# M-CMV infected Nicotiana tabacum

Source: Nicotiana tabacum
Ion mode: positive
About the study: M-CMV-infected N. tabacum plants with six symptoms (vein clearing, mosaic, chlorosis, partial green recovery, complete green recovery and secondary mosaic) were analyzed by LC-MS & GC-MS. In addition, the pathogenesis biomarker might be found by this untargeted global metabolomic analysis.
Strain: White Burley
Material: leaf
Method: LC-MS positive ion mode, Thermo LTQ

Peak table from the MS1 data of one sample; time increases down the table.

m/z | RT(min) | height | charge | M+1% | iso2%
543.4 | 4.98 | 3.3e4 | 1 | 34 | -
583.6 | 4.98 | 2.5e4 | - | - | -
308.3 | 4.98 | 2.4e4 | - | - | -
526.6 | 4.98 | 1.6e4 | - | - | -
435.3 | 4.98 | 1.6e4 | - | - | -
485.4 | 4.98 | 1.6e4 | - | - | -
487.4 | 4.98 | 1.4e4 | - | - | -
673.8 | 4.98 | 1.3e4 | - | - | -
486.3 | 4.98 | 1.3e4 | - | - | -
437.6 | 4.98 | 1.3e4 | - | - | -
343.4 | 4.99 | 4.6e4 | - | - | -
309.3 | 4.99 | 3.3e4 | - | - | -
525.5 | 4.99 | 2.9e4 | - | - | -
569.5 | 4.99 | 2.6e4 | - | - | -
792.5 | 4.99 | 2.6e4 | - | - | -
564.2 | 4.99 | 2.0e4 | - | - | -
351.4 | 4.99 | 1.6e4 | - | - | -
385.3 | 4.99 | 1.6e4 | - | - | -
565.3 | 4.99 | 1.6e4 | - | - | -
501.4 | 4.99 | 1.4e4 | - | - | -
235.2 | 5.00 | 5.8e4 | - | - | -
344.2 | 5.00 | 2.8e4 | - | - | -
342.2 | 5.00 | 2.5e4 | - | - | -
617.6 | 5.00 | 2.3e4 | - | - | -
905.2 | 5.00 | 2.1e4 | - | - | -
258.2 | 5.00 | 1.8e4 | - | - | -
339.2 | 5.00 | 1.7e4 | - | - | -
242.3 | 5.00 | 1.5e4 | - | - | -
183.2 | 5.01 | 5.3e4 | - | - | -
464.4 | 5.01 | 2.0e4 | - | - | -
633.5 | 5.01 | 1.6e4 | - | - | -
616.3 | 5.01 | 1.3e4 | - | - | -
456.1 | 5.01 | 4.4e4 | - | - | -
331.4 | 5.01 | 4.3e4 | - | - | -
322.1 | 5.01 | 4.0e4 | - | - | -
910.7 | 5.01 | 2.5e4 | 1 | 29 | -
461.5 | 5.01 | 2.5e4 | - | - | -
457.4 | 5.01 | 2.2e4 | - | - | -
523.6 | 5.01 | 2.1e4 | - | - | -
221.2 | 5.01 | 1.7e4 | - | - | -
452.2 | 5.01 | 1.6e4 | - | - | -
520.2 | 5.01 | 1.5e4 | - | - | -
266.1 | 5.02 | 4.9e4 | - | - | -
271.2 | 5.02 | 4.4e4 | - | - | -
996.0 | 5.02 | 2.4e4 | - | - | -
810.5 | 5.02 | 2.1e4 | - | - | -
321.1 | 5.02 | 1.5e4 | - | - | -
244.1 | 5.03 | 6.0e4 | - | - | -
815.7 | 5.03 | 2.8e4 | - | - | -
844.6 | 5.03 | 1.8e4 | - | - | -
430.1 | 5.03 | 1.6e4 | - | - | -
718.3 | 5.03 | 1.3e4 | - | - | -
599.3 | 5.04 | 2.3e4 | - | - | -
601.6 | 5.04 | 1.6e4 | - | - | -
272.3 | 5.04 | 4.3e4 | - | - | -
251.3 | 5.04 | 2.5e4 | - | - | -
669.6 | 5.04 | 2.3e4 | - | - | -
664.4 | 5.04 | 1.9e4 | - | - | -
665.5 | 5.04 | 1.6e4 | - | - | -
264.2 | 5.04 | 1.3e4 | - | - | -
318.5 | 5.05 | 4.8e4 | - | - | -
365.4 | 5.05 | 3.7e4 | - | - | -
483.3 | 5.05 | 3.0e4 | 1 | 36 | -
314.3 | 5.05 | 2.5e4 | - | - | -
313.2 | 5.05 | 2.5e4 | - | - | -
975.6 | 5.05 | 2.5e4 | - | - | -
711.5 | 5.05 | 2.5e4 | 1 | 34 | -
409.4 | 5.05 | 2.2e4 | - | - | -
417.4 | 5.05 | 1.6e4 | - | - | -
670.6 | 5.05 | 1.6e4 | - | - | -
479.4 | 5.05 | 1.6e4 | - | - | -
671.7 | 5.05 | 1.4e4 | - | - | -
698.8 | 5.05 | 1.3e4 | - | - | -
429.3 | 5.05 | 1.3e4 | - | - | -
355.5 | 5.06 | 4.7e4 | - | - | -
218.1 | 5.06 | 2.2e4 | - | - | -
478.4 | 5.06 | 2.1e4 | - | - | -
792.6 | 5.06 | 1.8e4 | - | - | -
765.4 | 5.06 | 1.7e4 | - | - | -
642.8 | 5.06 | 1.5e4 | - | - | -
816.6 | 5.06 | 1.3e4 | - | - | -
693.7 | 5.06 | 1.3e4 | - | - | -
663.8 | 5.06 | 1.3e4 | - | - | -
284.4 | 5.06 | 5.6e4 | - | - | -
432.1 | 5.06 | 5.5e4 | - | - | -
437.4 | 5.06 | 4.4e4 | - | - | -
374.5 | 5.06 | 4.0e4 | - | - | -
991.4 | 5.06 | 4.0e4 | - | - | -
643.5 | 5.06 | 3.7e4 | 1 | 35 | -
638.3 | 5.06 | 3.3e4 | - | - | -
105.2 | 5.06 | 3.3e4 | - | - | -
298.4 | 5.07 | 5.6e4 | - | - | -
274.4 | 5.07 | 2.9e4 | - | - | -
815.0 | 5.07 | 2.1e4 | - | - | -
625.7 | 5.07 | 1.8e4 | - | - | -
996.2 | 5.07 | 1.8e4 | - | - | -
793.6 | 5.07 | 1.7e4 | - | - | -
466.4 | 5.07 | 1.5e4 | - | - | -
668.5 | 5.07 | 1.5e4 | - | - | -
852.5 | 5.07 | 1.5e4 | - | - | -
824.8 | 5.07 | 1.4e4 | - | - | -
408.4 | 5.07 | 1.3e4 | - | - | -
480.4 | 5.07 | 1.3e4 | - | - | -
317.3 | 5.08 | 4.2e4 | - | - | -
297.3 | 5.08 | 2.5e4 | - | - | -
397.2 | 5.08 | 2.1e4 | - | - | -
603.5 | 5.08 | 2.1e4 | - | - | -
598.2 | 5.08 | 2.0e4 | - | - | -
637.6 | 5.08 | 1.8e4 | - | - | -
390.5 | 5.08 | 1.6e4 | - | - | -
616.2 | 5.08 | 1.6e4 | - | - | -
404.8 | 5.08 | 1.4e4 | - | - | -
402.4 | 5.08 | 3.0e4 | - | - | -
357.5 | 5.08 | 2.9e4 | - | - | -
250.2 | 5.08 | 2.8e4 | - | - | -
243.3 | 5.09 | 1.7e4 | - | - | -
842.2 | 5.09 | 1.6e4 | - | - | -
511.5 | 5.09 | 1.3e4 | - | - | -
359.4 | 5.10 | 4.5e4 | - | - | -
381.4 | 5.10 | 3.2e4 | 1 | 28 | -
300.3 | 5.10 | 1.8e4 | - | - | -
621.6 | 5.10 | 1.6e4 | - | - | -
835.7 | 5.10 | 1.6e4 | - | - | -
584.7 | 5.10 | 1.4e4 | - | - | -
880.2 | 5.11 | 5.1e4 | - | - | -
320.2 | 5.11 | 3.9e4 | - | - | -
709.4 | 5.11 | 1.6e4 | - | - | -
376.4 | 5.11 | 1.6e4 | - | - | -
403.4 | 5.11 | 1.5e4 | - | - | -
639.7 | 5.11 | 1.4e4 | - | - | -
777.6 | 5.11 | 1.4e4 | - | - | -
254.2 | 5.11 | 5.1e4 | - | - | -
710.1 | 5.11 | 5.0e4 | 1 | 39 | -
715.6 | 5.11 | 4.6e4 | 1 | 59 | -
504.2 | 5.11 | 2.8e4 | - | - | -
509.5 | 5.11 | 2.8e4 | 1 | 40 | -
905.0 | 5.11 | 2.2e4 | - | - | -
789.8 | 5.11 | 2.1e4 | - | - | -
713.6 | 5.11 | 1.9e4 | - | - | -
567.5 | 5.11 | 1.7e4 | - | - | -
731.7 | 5.11 | 1.4e4 | - | - | -
813.9 | 5.11 | 1.3e4 | - | - | -
436.3 | 5.12 | 7.3e4 | - | - | -
315.1 | 5.12 | 7.0e4 | - | - | -
441.5 | 5.12 | 6.3e4 | - | - | -
650.1 | 5.12 | 4.5e4 | - | - | -
658.5 | 5.12 | 4.5e4 | - | - | -
609.7 | 5.12 | 4.2e4 | 1 | 48 | -
659.5 | 5.12 | 4.1e4 | 1 | 29 | -
667.2 | 5.12 | 3.8e4 | - | - | -
316.3 | 5.12 | 2.6e4 | - | - | -
615.8 | 5.12 | 2.1e4 | - | - | -
615.2 | 5.12 | 1.9e4 | - | - | -
593.3 | 5.12 | 1.7e4 | - | - | -
767.5 | 5.12 | 1.5e4 | - | - | -
673.5 | 5.12 | 1.4e4 | - | - | -
366.4 | 5.12 | 1.4e4 | - | - | -
721.3 | 5.12 | 1.4e4 | - | - | -
797.6 | 5.12 | 1.3e4 | 1 | 66 | -
358.5 | 5.13 | 6.0e4 | - | - | -
855.3 | 5.13 | 2.5e4 | - | - | -
883.2 | 5.13 | 2.2e4 | - | - | -
945.8 | 5.13 | 1.9e4 | - | - | -
578.3 | 5.13 | 1.5e4 | - | - | -
812.8 | 5.13 | 1.4e4 | - | - | -
222.2 | 5.13 | 1.4e4 | - | - | -
848.1 | 5.13 | 5.0e4 | - | - | -
460.3 | 5.13 | 4.7e4 | 1 | 37 | -
253.3 | 5.13 | 4.6e4 | - | - | -
231.1 | 5.13 | 4.5e4 | - | - | -
415.3 | 5.13 | 3.9e4 | 1 | 28 | -
753.7 | 5.13 | 3.6e4 | 1 | 34 | -
446.4 | 5.13 | 3.3e4 | 1 | 31 | -
440.6 | 5.13 | 2.7e4 | - | - | -
940.3 | 5.13 | 2.4e4 | 1 | 39 | -
293.3 | 5.13 | 2.2e4 | - | - | -
488.2 | 5.13 | 1.8e4 | - | - | -
453.5 | 5.13 | 1.8e4 | - | - | -
726.4 | 5.13 | 1.4e4 | - | - | -
865.5 | 5.13 | 1.4e4 | - | - | -
224.1 | 5.13 | 1.3e4 | - | - | -
330.2 | 5.14 | 5.1e4 | - | - | -
799.7 | 5.14 | 4.8e4 | - | - | -
794.2 | 5.14 | 4.8e4 | - | - | -
285.3 | 5.14 | 2.1e4 | - | - | -
904.0 | 5.15 | 5.3e4 | - | - | -
217.1 | 5.15 | 4.0e4 | - | - | -
239.2 | 5.15 | 3.6e4 | - | - | -
665.0 | 5.15 | 2.9e4 | - | - | -
665.7 | 5.15 | 2.2e4 | - | - | -
964.8 | 5.15 | 1.9e4 | - | - | -
292.2 | 5.15 | 1.4e4 | - | - | -
336.4 | 5.15 | 1.4e4 | - | - | -
257.2 | 5.15 | 3.4e4 | - | - | -
372.4 | 5.15 | 2.1e4 | - | - | -
686.5 | 5.15 | 1.7e4 | - | - | -
685.3 | 5.15 | 1.7e4 | - | - | -
612.3 | 5.16 | 6.6e4 | - | - | -
617.6 | 5.16 | 4.3e4 | 1 | 56 | -
713.1 | 5.16 | 3.2e4 | 1 | 51 | -
